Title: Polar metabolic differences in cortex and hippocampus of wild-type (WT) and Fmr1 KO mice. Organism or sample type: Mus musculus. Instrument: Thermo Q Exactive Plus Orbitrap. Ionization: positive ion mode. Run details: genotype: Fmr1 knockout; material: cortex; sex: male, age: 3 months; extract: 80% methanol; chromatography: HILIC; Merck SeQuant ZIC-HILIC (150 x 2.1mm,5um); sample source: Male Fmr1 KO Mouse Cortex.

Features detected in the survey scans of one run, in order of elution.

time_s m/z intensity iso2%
806 790.505 1.3e5 -
806 651.358 8.6e4 -
807 160.076 2.8e5 -
807 840.447 1.3e5 -
807 428.275 7.5e4 -
809 988.994 2.0e5 -
810 840.549 9.9e4 -
810 790.719 6.8e4 -
812 738.139 1.1e5 -
813 183.186 6.9e4 -
815 757.080 8.4e4 -
815 113.060 5.4e4 -
816 193.134 6.6e4 -
819 105.070 5.7e4 -
819 136.084 5.5e4 -
821 840.399 1.1e5 -
822 691.942 1.5e5 -
822 932.774 8.2e4 -
823 286.237 5.3e4 -
823 148.060 5.0e4 -
825 933.440 1.4e5 -
825 932.828 8.2e4 -
826 933.663 3.2e5 -
826 709.889 9.6e4 -
826 159.157 5.8e4 -
826 186.944 5.2e4 -
829 989.056 1.7e5 -
829 142.123 5.6e4 -
829 193.122 5.3e4 -
829 125.107 4.6e4 -
829 156.138 4.3e4 -
831 884.998 9.9e4 -
831 840.599 9.3e4 -
831 120.081 4.8e4 -
832 279.101 6.4e4 -
835 738.004 1.2e5 -
835 840.351 9.9e4 -
835 737.872 6.8e4 -
837 143.118 5.9e4 -
837 232.169 4.6e4 -
838 932.885 8.4e4 -
838 94.066 6.1e4 -
840 760.257 6.5e4 -
840 118.091 5.3e4 -
841 676.841 1.3e5 -
841 761.698 1.2e5 -
841 989.114 7.0e4 -
841 110.060 5.9e4 -
841 112.095 5.9e4 -
842 761.384 3.8e5 -
842 869.938 1.3e5 -
842 137.060 6.6e4 -
842 746.409 5.0e4 -
844 811.875 2.8e5 -
844 716.655 2.2e5 -
844 761.571 1.3e5 -
844 716.773 1.2e5 -
844 810.943 1.2e5 -
845 761.509 2.7e5 -
845 761.134 2.2e5 -
845 811.741 1.8e5 -
845 811.809 1.7e5 -
845 884.576 1.6e5 -
845 870.008 1.3e5 -
845 764.011 1.1e5 -
845 934.165 7.6e4 -
845 147.065 6.4e4 -
847 716.480 1.6e5 -
847 934.109 1.4e5 -
847 810.873 9.3e4 -
847 870.079 8.7e4 -
847 935.052 7.7e4 -
848 761.321 5.0e5 -
848 761.197 3.1e5 -
848 884.735 2.1e5 -
848 813.143 1.2e5 -
848 869.793 1.1e5 -
848 212.091 8.3e4 -
850 761.259 3.9e5 -
850 811.942 3.5e5 -
850 716.596 2.1e5 -
850 716.832 1.7e5 -
850 812.208 1.5e5 -
850 813.276 1.3e5 -
851 716.538 2.0e5 -
851 716.714 1.6e5 -
851 884.418 1.2e5 -
851 188.130 4.8e4 -
853 761.446 2.6e5 -
853 812.008 2.4e5 -
853 761.071 1.6e5 -
853 884.945 1.6e5 -
854 762.322 1.3e5 -
854 871.081 7.2e4 -
856 869.865 1.5e5 -
856 810.740 8.3e4 -
857 840.549 8.5e4 -
857 148.060 5.3e4 -
857 125.107 4.9e4 -
857 112.095 4.7e4 -
